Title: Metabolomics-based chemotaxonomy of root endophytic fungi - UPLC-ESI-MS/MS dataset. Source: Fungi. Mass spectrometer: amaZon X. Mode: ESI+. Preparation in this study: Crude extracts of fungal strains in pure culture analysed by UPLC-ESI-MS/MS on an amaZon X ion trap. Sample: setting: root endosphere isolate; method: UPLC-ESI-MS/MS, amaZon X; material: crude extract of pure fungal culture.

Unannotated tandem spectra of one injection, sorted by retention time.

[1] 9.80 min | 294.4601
{276.235, 1000} / {264.250, 381} / {259.177, 249} / {277.232, 218} / {133.084, 97} / {105.100, 90} / {147.101, 87} / {109.081, 81} / {156.146, 68} / {161.020, 67} / {119.046, 62} / {260.145, 56} / {233.127, 55} / {107.112, 55} / {275.084, 39} / {163.141, 38} / {135.065, 37} / {143.003, 34} / {231.113, 32} / {171.069, 32} / {265.225, 30} / {121.152, 27} / {176.105, 26} / {162.167, 24} / {149.024, 23} / {183.193, 23} / {221.127, 21} / {108.041, 20}

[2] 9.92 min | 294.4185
{276.223, 1000} / {275.168, 550} / {264.267, 494} / {137.072, 318} / {277.164, 317} / {259.241, 229} / {109.119, 209} / {165.172, 185} / {119.091, 123} / {133.123, 105} / {135.055, 102} / {147.163, 99} / {161.087, 90} / {233.204, 85} / {159.067, 80} / {121.123, 77} / {105.125, 57} / {191.095, 55} / {245.209, 52} / {123.090, 46} / {157.116, 46} / {145.031, 46} / {259.715, 45} / {126.020, 45} / {107.138, 44} / {188.962, 43} / {183.073, 40} / {265.162, 38}

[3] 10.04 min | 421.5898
{323.077, 1000} / {247.114, 849} / {403.198, 829} / {253.068, 706} / {205.088, 692} / {351.139, 292} / {187.084, 271} / {238.996, 242} / {365.150, 230} / {404.113, 215} / {149.045, 204} / {347.122, 185} / {375.150, 164} / {206.143, 158} / {254.060, 153} / {185.104, 149} / {324.145, 132} / {393.176, 123} / {248.104, 110} / {177.168, 105} / {361.113, 103} / {198.979, 97} / {379.198, 96} / {349.077, 90} / {405.283, 87} / {191.061, 80} / {235.110, 79} / {341.123, 75}

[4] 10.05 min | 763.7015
{719.322, 1000} / {720.270, 440} / {691.205, 381} / {692.206, 121} / {563.199, 112} / {491.108, 107} / {545.146, 104} / {665.177, 83} / {441.204, 82} / {369.103, 70} / {721.173, 68} / {495.253, 66} / {519.172, 66} / {617.173, 65} / {465.119, 64} / {423.111, 58} / {618.398, 53} / {477.216, 48} / {564.176, 42} / {709.206, 41} / {467.131, 37} / {370.251, 35} / {666.252, 34} / {693.174, 33} / {513.086, 25} / {363.173, 25} / {508.104, 24} / {332.047, 24}

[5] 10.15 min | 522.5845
{184.032, 1000} / {504.300, 790} / {505.310, 182} / {185.053, 68} / {506.363, 57} / {420.897, 11}

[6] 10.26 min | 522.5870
{504.327, 1000} / {184.038, 905} / {505.325, 256} / {486.369, 79} / {185.019, 68} / {433.276, 51} / {506.326, 50} / {318.233, 49} / {434.286, 46} / {503.274, 35} / {405.292, 24} / {186.062, 23} / {300.215, 23} / {487.408, 19} / {446.317, 18} / {502.228, 16} / {248.089, 16} / {435.320, 16}

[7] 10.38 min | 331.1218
{313.147, 1000} / {295.161, 752} / {314.156, 205} / {189.155, 154} / {296.190, 129} / {191.153, 120} / {277.157, 100} / {221.081, 90} / {267.129, 83} / {312.229, 58} / {149.192, 57} / {223.115, 52} / {201.119, 52} / {253.152, 48} / {271.161, 45} / {203.163, 36} / {199.071, 33} / {275.192, 30} / {187.120, 30} / {235.116, 29} / {159.027, 27} / {239.104, 27} / {145.143, 26} / {285.224, 25} / {197.085, 25} / {161.028, 25} / {147.065, 23} / {163.142, 23}

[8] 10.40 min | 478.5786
{191.970, 1000} / {460.211, 752} / {354.111, 636} / {461.176, 352} / {339.314, 350} / {336.012, 346} / {269.996, 332} / {356.097, 318} / {217.959, 304} / {248.016, 286} / {459.348, 232} / {462.221, 199} / {272.035, 197} / {355.048, 175} / {247.009, 174} / {285.999, 170} / {337.101, 168} / {448.376, 144} / {270.977, 134} / {338.101, 119} / {203.968, 113} / {312.094, 110} / {259.995, 108} / {235.926, 107} / {192.875, 95} / {288.007, 95} / {314.032, 94} / {231.998, 93}

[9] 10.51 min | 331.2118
{313.195, 1000} / {295.138, 545} / {312.275, 512} / {294.314, 426} / {189.089, 134} / {277.115, 129} / {203.074, 94} / {311.143, 92} / {183.011, 82} / {187.131, 80} / {213.086, 78} / {273.118, 76} / {285.103, 70} / {303.287, 70} / {191.144, 67} / {249.145, 65} / {241.164, 63} / {235.144, 60} / {239.022, 59} / {271.141, 58} / {229.021, 54} / {132.963, 52} / {314.149, 51} / {225.000, 48} / {267.024, 48} / {296.151, 46} / {149.066, 44} / {121.032, 44}

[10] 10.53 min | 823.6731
{623.238, 1000} / {769.355, 677} / {677.287, 566} / {751.221, 515} / {569.244, 485} / {624.206, 360} / {423.138, 335} / {477.174, 329} / {770.283, 268} / {619.349, 256} / {678.330, 225} / {695.359, 213} / {752.245, 199} / {551.190, 183} / {641.290, 171} / {369.102, 134} / {570.297, 100} / {465.155, 93} / {508.125, 92} / {294.022, 90} / {803.431, 88} / {441.147, 79} / {821.585, 77} / {808.275, 71} / {805.181, 68} / {605.165, 65} / {305.014, 64} / {760.189, 58}

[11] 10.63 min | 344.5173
{300.245, 1000} / {120.092, 515} / {326.286, 379} / {102.072, 350} / {282.258, 267} / {301.241, 154} / {270.231, 78} / {325.209, 73} / {283.188, 70} / {252.213, 64} / {332.178, 57} / {265.175, 47} / {120.959, 45} / {298.047, 36} / {187.193, 32} / {327.112, 29} / {133.021, 29} / {245.209, 25} / {308.086, 24} / {309.116, 24} / {281.326, 23} / {296.959, 23} / {186.206, 22} / {342.178, 21} / {156.084, 20} / {264.210, 20} / {171.115, 19} / {282.724, 19}

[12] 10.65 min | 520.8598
{191.033, 1000} / {177.037, 516} / {502.281, 279} / {344.328, 219} / {202.998, 147} / {264.085, 142} / {504.312, 129} / {503.358, 123} / {178.043, 88} / {191.997, 71} / {184.026, 66} / {173.018, 59} / {484.323, 56} / {318.276, 48} / {179.061, 47} / {300.263, 43} / {246.080, 43} / {345.285, 36} / {265.106, 29} / {160.995, 27} / {282.299, 27} / {204.023, 23} / {427.303, 20} / {187.022, 18} / {485.270, 17} / {391.291, 17} / {175.132, 17} / {437.238, 16}

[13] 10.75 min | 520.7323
{191.049, 1000} / {177.030, 495} / {502.361, 359} / {264.074, 212} / {344.233, 175} / {503.318, 107} / {192.053, 100} / {202.988, 97} / {381.250, 79} / {484.308, 68} / {246.049, 66} / {178.025, 61} / {504.341, 57} / {318.272, 53} / {265.121, 52} / {345.289, 37} / {326.266, 36} / {300.268, 26} / {192.976, 26} / {184.092, 23} / {173.085, 22} / {148.997, 19} / {179.022, 17} / {261.057, 13} / {175.033, 13} / {342.297, 12} / {282.213, 12} / {485.367, 11}

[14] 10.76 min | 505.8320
{349.087, 1000} / {299.112, 567} / {350.135, 221} / {351.063, 73} / {192.949, 73} / {300.149, 72} / {381.064, 55} / {348.073, 53} / {229.056, 44} / {301.117, 28} / {487.345, 24} / {227.114, 19} / {230.087, 18} / {253.272, 18} / {287.015, 17} / {471.023, 14} / {248.053, 14} / {486.341, 14} / {448.366, 13} / {401.104, 13} / {451.171, 13} / {460.396, 12} / {174.897, 12} / {431.946, 11} / {469.059, 11} / {443.275, 11} / {194.060, 11} / {489.053, 10}

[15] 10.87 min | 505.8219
{349.082, 1000} / {299.127, 646} / {350.139, 196} / {487.275, 107} / {486.328, 103} / {488.284, 88} / {300.120, 86} / {351.125, 69} / {471.201, 68} / {301.207, 65} / {489.187, 62} / {381.092, 62} / {319.202, 62} / {192.983, 56} / {229.141, 52} / {318.323, 45} / {348.245, 34} / {356.253, 34} / {453.144, 23} / {421.252, 22} / {247.099, 21} / {496.168, 21} / {362.116, 19} / {459.310, 18} / {243.086, 18} / {458.360, 17} / {205.108, 17} / {287.073, 17}

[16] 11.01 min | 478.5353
{344.301, 1000} / {135.025, 875} / {461.211, 702} / {433.243, 681} / {192.010, 412} / {460.304, 340} / {354.109, 337} / {462.151, 280} / {434.195, 274} / {149.025, 270} / {459.302, 254} / {345.311, 251} / {222.032, 248} / {311.981, 227} / {469.263, 140} / {218.000, 138} / {269.984, 123} / {248.036, 113} / {338.049, 113} / {431.311, 106} / {451.146, 104} / {449.276, 103} / {336.084, 94} / {443.246, 92} / {259.993, 86} / {335.204, 78} / {294.312, 76} / {313.117, 68}

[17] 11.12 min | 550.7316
{236.048, 1000} / {294.120, 111} / {532.289, 107} / {238.114, 94} / {504.352, 91} / {534.365, 90} / {237.109, 90} / {505.340, 60} / {296.127, 50} / {272.094, 50} / {448.308, 42} / {183.940, 42} / {294.923, 41} / {533.156, 39} / {467.202, 31} / {170.992, 31} / {514.368, 29} / {522.273, 29} / {515.291, 28} / {328.305, 28} / {517.241, 25} / {427.186, 24} / {531.263, 23} / {401.241, 22} / {393.242, 21} / {405.295, 21} / {394.334, 20} / {475.428, 19}

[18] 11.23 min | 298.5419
{281.108, 1000} / {281.311, 881} / {263.241, 767} / {279.096, 687} / {262.116, 549} / {260.991, 513} / {198.928, 469} / {237.053, 442} / {253.021, 437} / {135.053, 416} / {125.084, 372} / {228.027, 311} / {269.209, 299} / {270.178, 290} / {241.115, 287} / {266.959, 283} / {197.178, 273} / {165.083, 114} / {146.954, 108} / {245.239, 104} / {233.267, 88} / {149.142, 63}

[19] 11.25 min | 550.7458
{236.029, 1000} / {533.234, 461} / {532.323, 450} / {465.241, 427} / {237.063, 205} / {534.363, 190} / {466.259, 190} / {294.135, 169} / {514.329, 140} / {513.323, 139} / {393.126, 125} / {184.003, 125} / {328.228, 100} / {238.057, 100} / {531.422, 88} / {531.085, 88} / {180.033, 80} / {222.036, 79} / {542.170, 71} / {515.119, 69} / {460.117, 64} / {272.074, 60} / {489.261, 59} / {532.863, 58} / {535.321, 57} / {400.340, 56} / {451.402, 56} / {467.003, 55}

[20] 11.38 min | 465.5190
{447.239, 1000} / {208.032, 879} / {318.248, 696} / {446.328, 484} / {449.253, 427} / {283.129, 411} / {365.220, 362} / {354.299, 326} / {448.242, 326} / {355.018, 278} / {445.187, 265} / {407.283, 262} / {297.022, 216} / {210.001, 208} / {281.169, 200} / {421.306, 153} / {419.217, 150} / {319.207, 145} / {209.093, 131} / {311.022, 130} / {366.255, 123} / {355.262, 116} / {341.169, 116} / {300.337, 114} / {437.218, 113} / {427.350, 113} / {339.185, 108} / {337.096, 101}

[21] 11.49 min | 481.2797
{355.151, 1000} / {356.169, 213} / {463.192, 102} / {465.233, 68} / {283.141, 57} / {464.321, 47} / {445.194, 38} / {410.273, 30} / {357.183, 25} / {403.803, 25} / {411.045, 16} / {367.173, 16} / {462.324, 15} / {446.375, 14} / {339.300, 12}

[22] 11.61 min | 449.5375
{433.304, 1000} / {412.281, 369} / {431.329, 276} / {430.244, 202} / {432.342, 188} / {413.213, 139} / {267.110, 116} / {405.306, 108} / {256.990, 107} / {365.100, 103} / {385.303, 102} / {411.241, 98} / {321.086, 83} / {192.990, 76} / {406.107, 66} / {393.115, 66} / {307.115, 65} / {421.303, 52} / {415.429, 52} / {228.990, 51} / {392.291, 50} / {357.272, 49} / {327.147, 49} / {305.210, 48} / {239.928, 46} / {322.114, 42} / {339.084, 41} / {227.147, 39}

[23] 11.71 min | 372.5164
{325.315, 1000} / {300.245, 917} / {116.135, 548} / {282.278, 376} / {354.278, 172} / {328.311, 163} / {326.311, 163} / {324.367, 113} / {301.247, 104} / {120.114, 93} / {283.304, 75} / {355.252, 73} / {337.292, 60} / {336.278, 57} / {274.241, 27} / {266.166, 25} / {265.210, 23} / {121.048, 18} / {327.293, 17} / {354.810, 15} / {310.194, 15} / {352.985, 15} / {297.116, 13} / {270.241, 12} / {329.242, 11} / {323.741, 10}

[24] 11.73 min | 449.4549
{431.333, 1000} / {429.268, 821} / {430.252, 695} / {412.272, 590} / {432.305, 586} / {346.095, 374} / {305.090, 355} / {411.219, 343} / {413.227, 322} / {389.333, 311} / {267.078, 309} / {255.199, 291} / {323.061, 285} / {418.265, 251} / {311.063, 240} / {293.287, 225} / {335.247, 220} / {385.245, 214} / {384.292, 198} / {369.216, 191} / {419.306, 187} / {401.186, 184} / {151.053, 178} / {420.224, 171} / {359.117, 161} / {426.834, 155} / {269.147, 152} / {280.993, 149}

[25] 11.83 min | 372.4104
{325.322, 1000} / {300.254, 875} / {116.115, 481} / {282.325, 275} / {354.259, 257} / {301.287, 104} / {324.316, 103} / {283.260, 99} / {328.288, 92} / {326.367, 87} / {336.220, 86} / {117.050, 45} / {355.311, 42} / {265.171, 36} / {284.341, 35} / {329.242, 20} / {185.110, 20} / {334.210, 20} / {307.303, 19} / {268.334, 19} / {299.834, 18} / {264.114, 17} / {330.022, 13} / {261.303, 12} / {327.116, 11} / {235.241, 11} / {236.146, 11} / {310.176, 10}

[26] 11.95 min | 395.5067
{311.189, 1000} / {377.306, 925} / {293.192, 400} / {378.323, 265} / {251.124, 255} / {269.161, 251} / {312.213, 219} / {325.168, 193} / {307.273, 142} / {271.166, 126} / {241.117, 93} / {294.206, 80} / {335.266, 72} / {308.089, 72} / {297.144, 70} / {253.108, 64} / {201.108, 61} / {237.209, 56} / {211.157, 54} / {272.170, 50} / {215.101, 49} / {270.080, 47} / {283.183, 46} / {185.169, 45} / {252.118, 44} / {267.231, 40} / {367.300, 39} / {337.255, 38}

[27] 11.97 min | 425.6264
{407.246, 1000} / {408.252, 280} / {315.187, 271} / {283.131, 208} / {301.174, 133} / {231.107, 116} / {189.084, 113} / {409.314, 110} / {191.057, 96} / {397.171, 82} / {245.161, 75} / {265.244, 63} / {255.132, 62} / {163.084, 59} / {241.062, 58} / {337.138, 54} / {381.236, 48} / {389.222, 47} / {379.236, 46} / {295.156, 44} / {201.102, 42} / {309.133, 41} / {338.212, 40} / {319.188, 38} / {406.358, 38} / {256.135, 38} / {390.287, 35} / {229.065, 33}

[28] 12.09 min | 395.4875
{377.239, 1000} / {311.159, 620} / {293.145, 441} / {269.130, 328} / {378.334, 178} / {307.153, 173} / {251.043, 142} / {325.140, 117} / {211.067, 112} / {197.176, 97} / {241.191, 86} / {297.154, 85} / {312.155, 84} / {229.222, 84} / {265.194, 80} / {243.199, 76} / {335.168, 72} / {353.243, 70} / {185.160, 66} / {227.091, 63} / {253.114, 63} / {237.109, 61} / {215.175, 58} / {199.163, 57} / {326.231, 56} / {337.005, 51} / {270.073, 51} / {339.239, 49}

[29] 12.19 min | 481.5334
{355.194, 1000} / {453.345, 598} / {356.221, 172} / {462.187, 56} / {463.224, 52} / {465.347, 27} / {464.247, 18} / {357.221, 14} / {391.178, 10}

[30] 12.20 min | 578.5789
{236.061, 1000} / {294.090, 160} / {238.090, 124} / {532.452, 72} / {237.132, 61} / {550.354, 58} / {560.345, 53} / {405.129, 48} / {533.356, 44} / {477.374, 44} / {476.319, 42} / {272.129, 39} / {561.342, 37} / {443.091, 31} / {423.179, 31} / {467.167, 29} / {559.960, 29} / {549.209, 25} / {171.047, 25} / {519.303, 24} / {248.096, 23} / {433.366, 22} / {313.126, 22} / {479.295, 22} / {378.292, 21} / {562.561, 20} / {220.937, 19} / {375.116, 19}

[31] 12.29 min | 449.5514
{431.319, 1000} / {433.259, 310} / {432.292, 250} / {388.178, 224} / {378.241, 189} / {405.387, 182} / {265.076, 178} / {370.303, 148} / {415.230, 130} / {436.147, 127} / {261.085, 119} / {241.147, 116} / {389.303, 96} / {247.053, 92} / {339.303, 73} / {318.146, 66} / {273.154, 64} / {224.928, 52} / {335.178, 44} / {266.020, 44} / {357.805, 42} / {353.272, 39} / {325.334, 37} / {336.052, 32} / {379.083, 29} / {340.144, 27} / {194.051, 26} / {421.241, 25}

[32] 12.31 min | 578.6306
{236.077, 1000} / {559.259, 381} / {533.355, 276} / {560.282, 238} / {532.369, 225} / {562.392, 209} / {561.221, 208} / {467.182, 206} / {294.169, 192} / {465.230, 168} / {397.277, 160} / {460.406, 155} / {413.290, 141} / {569.709, 139} / {439.257, 139} / {517.304, 136} / {323.248, 136} / {335.084, 128} / {237.991, 124} / {549.083, 106} / {447.199, 106} / {409.281, 106} / {535.185, 105} / {405.120, 104} / {237.005, 103} / {478.179, 95} / {360.070, 93} / {481.175, 90}

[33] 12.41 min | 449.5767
{431.205, 1000} / {432.213, 509} / {295.272, 233} / {208.022, 232} / {433.146, 223} / {245.188, 213} / {339.179, 193} / {335.084, 183} / {405.084, 180} / {392.209, 158} / {307.053, 135} / {413.057, 126} / {433.288, 116} / {202.147, 113} / {296.300, 96} / {420.054, 69} / {313.303, 66} / {140.990, 59} / {373.835, 51} / {181.053, 48} / {412.062, 46} / {352.084, 45} / {194.147, 43} / {388.208, 40} / {263.114, 36} / {243.052, 35} / {418.115, 34} / {363.208, 29}

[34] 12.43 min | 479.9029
{461.208, 1000} / {443.232, 637} / {462.205, 376} / {433.263, 298} / {444.194, 247} / {355.108, 125} / {318.004, 115} / {463.181, 86} / {434.223, 72} / {356.114, 66} / {319.115, 60} / {303.044, 53} / {460.173, 38} / {446.239, 29} / {445.199, 25} / {336.013, 25} / {217.950, 24} / {219.079, 20} / {453.147, 19} / {244.054, 18} / {415.216, 17} / {446.044, 17} / {191.924, 17} / {354.100, 17} / {463.293, 16} / {259.956, 16} / {357.124, 16} / {432.088, 15}

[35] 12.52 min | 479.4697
{461.258, 1000} / {434.329, 937} / {443.196, 420} / {462.286, 289} / {355.134, 270} / {435.304, 240} / {191.984, 179} / {433.244, 178} / {384.312, 164} / {415.237, 151} / {354.046, 126} / {460.291, 115} / {436.306, 87} / {356.121, 86} / {336.043, 86} / {444.269, 80} / {463.202, 70} / {217.957, 60} / {385.397, 60} / {318.122, 59} / {319.106, 55} / {312.110, 54} / {302.948, 51} / {270.137, 50} / {337.103, 43} / {246.956, 42} / {203.911, 39} / {357.177, 39}

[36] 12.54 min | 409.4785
{391.263, 1000} / {285.130, 784} / {351.252, 720} / {229.074, 419} / {339.198, 417} / {392.234, 253} / {381.307, 239} / {267.184, 235} / {352.232, 204} / {227.130, 185} / {321.212, 170} / {297.104, 156} / {281.070, 152} / {191.097, 149} / {325.155, 147} / {201.132, 143} / {353.204, 141} / {268.152, 136} / {333.280, 127} / {215.090, 125} / {230.202, 121} / {257.045, 120} / {211.060, 118} / {225.120, 108} / {171.049, 107} / {266.203, 106} / {286.191, 106} / {382.245, 104}

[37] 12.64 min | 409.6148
{284.133, 1000} / {285.140, 702} / {391.248, 561} / {267.132, 511} / {283.126, 238} / {365.319, 237} / {249.089, 182} / {209.092, 162} / {392.232, 158} / {227.099, 155} / {268.130, 153} / {307.152, 146} / {351.240, 138} / {265.133, 124} / {266.114, 118} / {223.122, 113} / {197.106, 101} / {269.189, 97} / {286.176, 89} / {321.190, 87} / {366.272, 87} / {201.087, 84} / {171.057, 82} / {229.095, 73} / {390.338, 70} / {207.124, 66} / {353.259, 66} / {195.055, 61}

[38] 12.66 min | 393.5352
{268.130, 1000} / {309.202, 813} / {269.153, 653} / {375.269, 488} / {267.134, 484} / {335.295, 338} / {323.155, 334} / {291.176, 215} / {199.088, 186} / {251.151, 179} / {310.213, 154} / {265.127, 153} / {311.170, 142} / {253.132, 137} / {173.078, 128} / {376.266, 125} / {297.180, 111} / {270.193, 111} / {213.048, 94} / {266.148, 91} / {305.162, 87} / {336.234, 87} / {211.112, 86} / {281.180, 80} / {295.142, 78} / {241.138, 76} / {292.221, 75} / {283.144, 73}

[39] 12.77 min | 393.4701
{268.148, 1000} / {269.158, 629} / {267.087, 466} / {375.277, 447} / {251.160, 303} / {309.074, 223} / {351.213, 221} / {335.232, 212} / {227.051, 162} / {365.303, 157} / {333.178, 147} / {173.093, 143} / {291.160, 139} / {374.148, 138} / {305.301, 138} / {255.024, 133} / {310.264, 129} / {211.131, 127} / {284.182, 122} / {265.073, 115} / {201.049, 106} / {199.032, 103} / {134.117, 99} / {376.133, 90} / {241.152, 89} / {326.366, 86} / {225.104, 83} / {171.163, 83}

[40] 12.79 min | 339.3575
{321.247, 1000} / {303.276, 320} / {322.268, 165} / {241.170, 109} / {255.181, 93} / {227.147, 78} / {304.339, 76} / {213.144, 63} / {205.208, 59} / {185.171, 56} / {199.129, 54} / {181.144, 53} / {269.243, 50} / {195.172, 49} / {149.159, 46} / {237.187, 42} / {163.183, 42} / {209.151, 40} / {171.108, 38} / {191.156, 36} / {283.281, 33} / {177.175, 30} / {223.168, 29} / {157.130, 29} / {167.144, 27} / {153.057, 27} / {143.122, 26} / {219.217, 25}

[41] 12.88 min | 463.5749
{355.189, 1000} / {356.204, 280} / {445.203, 108} / {305.114, 67} / {446.227, 60} / {430.181, 49} / {447.259, 45} / {357.152, 28} / {237.189, 21} / {309.330, 21} / {430.299, 20} / {374.303, 17} / {433.232, 16} / {439.962, 16} / {427.230, 15} / {288.147, 15} / {307.209, 12} / {354.155, 11} / {391.147, 11} / {444.147, 10}

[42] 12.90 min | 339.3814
{321.308, 1000} / {303.191, 631} / {322.246, 339} / {186.066, 306} / {283.206, 239} / {227.104, 172} / {223.126, 170} / {269.115, 163} / {266.241, 161} / {160.959, 145} / {279.102, 142} / {213.097, 140} / {177.049, 137} / {257.116, 132} / {241.116, 130} / {135.126, 126} / {304.265, 125} / {209.108, 121} / {255.091, 104} / {195.177, 104} / {254.116, 99} / {151.115, 92} / {205.178, 89} / {312.272, 86} / {154.114, 85} / {293.084, 80} / {320.225, 80} / {157.068, 75}

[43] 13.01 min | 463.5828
{355.220, 1000} / {445.249, 639} / {356.181, 247} / {446.271, 230} / {447.270, 221} / {309.331, 141} / {417.219, 106} / {419.225, 102} / {305.087, 99} / {421.230, 89} / {427.264, 78} / {310.310, 76} / {430.186, 70} / {444.295, 64} / {251.038, 59} / {428.230, 54} / {206.110, 50} / {353.091, 47} / {393.195, 42} / {403.212, 42} / {349.237, 41} / {386.425, 41} / {357.200, 39} / {384.374, 38} / {351.085, 37} / {374.069, 35} / {306.172, 34} / {437.772, 32}

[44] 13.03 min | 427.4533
{409.266, 1000} / {408.255, 353} / {410.301, 300} / {285.137, 253} / {381.283, 133} / {411.283, 121} / {309.255, 115} / {303.126, 112} / {391.246, 109} / {380.323, 107} / {339.156, 106} / {300.215, 85} / {284.166, 77} / {257.091, 74} / {283.084, 72} / {265.091, 63} / {321.098, 60} / {369.201, 59} / {325.152, 58} / {267.114, 58} / {301.173, 52} / {199.111, 49} / {229.171, 49} / {300.946, 47} / {327.166, 47} / {311.152, 46} / {239.098, 44} / {286.123, 44}

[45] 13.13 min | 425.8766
{407.263, 1000} / {283.149, 837} / {409.283, 551} / {255.130, 452} / {408.248, 415} / {379.246, 399} / {381.311, 360} / {301.091, 267} / {285.127, 217} / {309.173, 195} / {299.075, 184} / {397.298, 183} / {355.227, 167} / {383.207, 165} / {284.122, 141} / {337.105, 121} / {267.110, 118} / {125.132, 113} / {398.292, 113} / {253.060, 108} / {341.131, 102} / {257.114, 101} / {313.191, 91} / {303.247, 84} / {364.294, 84} / {147.088, 83} / {161.030, 83} / {380.177, 79}

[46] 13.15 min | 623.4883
{511.219, 1000} / {493.223, 414} / {512.201, 289} / {494.216, 99} / {431.216, 42} / {495.213, 39} / {513.217, 28} / {432.308, 19} / {496.248, 13}

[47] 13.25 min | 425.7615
{407.271, 1000} / {408.235, 590} / {409.279, 413} / {283.104, 385} / {379.300, 287} / {381.274, 184} / {255.113, 171} / {397.270, 156} / {301.133, 138} / {267.146, 136} / {253.130, 115} / {406.255, 112} / {383.262, 105} / {337.166, 93} / {391.204, 86} / {243.089, 86} / {380.289, 84} / {281.169, 82} / {398.300, 77} / {365.224, 76} / {408.401, 74} / {325.141, 74} / {284.120, 72} / {327.241, 71} / {189.115, 70} / {197.127, 69} / {355.162, 68} / {363.241, 67}

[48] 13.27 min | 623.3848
{511.199, 1000} / {493.217, 438} / {512.192, 216} / {494.261, 149} / {495.215, 141} / {604.512, 125} / {605.380, 111} / {513.180, 59} / {606.351, 54} / {349.085, 52} / {419.183, 37} / {431.202, 36} / {496.190, 35} / {588.279, 33} / {580.374, 32} / {462.241, 29} / {393.191, 29} / {576.283, 28} / {412.277, 26} / {593.368, 25} / {603.233, 23} / {437.219, 23} / {591.268, 23} / {563.302, 22} / {436.185, 22} / {448.241, 20} / {432.299, 19} / {546.292, 19}

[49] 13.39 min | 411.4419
{353.235, 1000} / {269.120, 406} / {354.256, 305} / {393.280, 134} / {229.112, 94} / {287.139, 85} / {285.166, 85} / {227.119, 84} / {190.997, 62} / {341.197, 55} / {241.114, 52} / {135.129, 49} / {394.206, 46} / {309.174, 45} / {355.269, 43} / {270.150, 43} / {147.077, 40} / {253.188, 38} / {213.065, 30} / {257.133, 30} / {175.115, 29} / {291.092, 28} / {239.104, 27} / {353.846, 26} / {143.048, 26} / {185.144, 25} / {217.169, 25} / {283.078, 24}

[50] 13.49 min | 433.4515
{413.324, 1000} / {395.351, 325} / {414.390, 267} / {415.332, 115} / {312.268, 97} / {417.098, 85} / {297.211, 61} / {397.313, 57} / {387.178, 55} / {324.178, 51} / {394.317, 51} / {391.237, 45} / {325.775, 35} / {210.991, 35} / {232.147, 34} / {283.298, 32} / {320.334, 30} / {187.241, 29} / {360.398, 28} / {329.021, 27} / {431.272, 24} / {396.333, 24} / {321.178, 22} / {239.122, 22} / {311.037, 21} / {319.084, 20} / {316.147, 19} / {259.030, 19}

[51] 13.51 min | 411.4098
{353.243, 1000} / {269.142, 263} / {354.230, 245} / {393.305, 194} / {229.109, 120} / {285.153, 100} / {191.075, 94} / {287.139, 94} / {284.149, 91} / {227.114, 90} / {341.243, 83} / {267.158, 72} / {283.170, 66} / {241.119, 61} / {325.182, 59} / {394.259, 59} / {392.231, 57} / {391.370, 52} / {323.216, 47} / {173.088, 46} / {251.128, 46} / {189.088, 43} / {309.136, 41} / {313.252, 41} / {149.146, 40} / {217.151, 40} / {271.124, 40} / {213.077, 39}
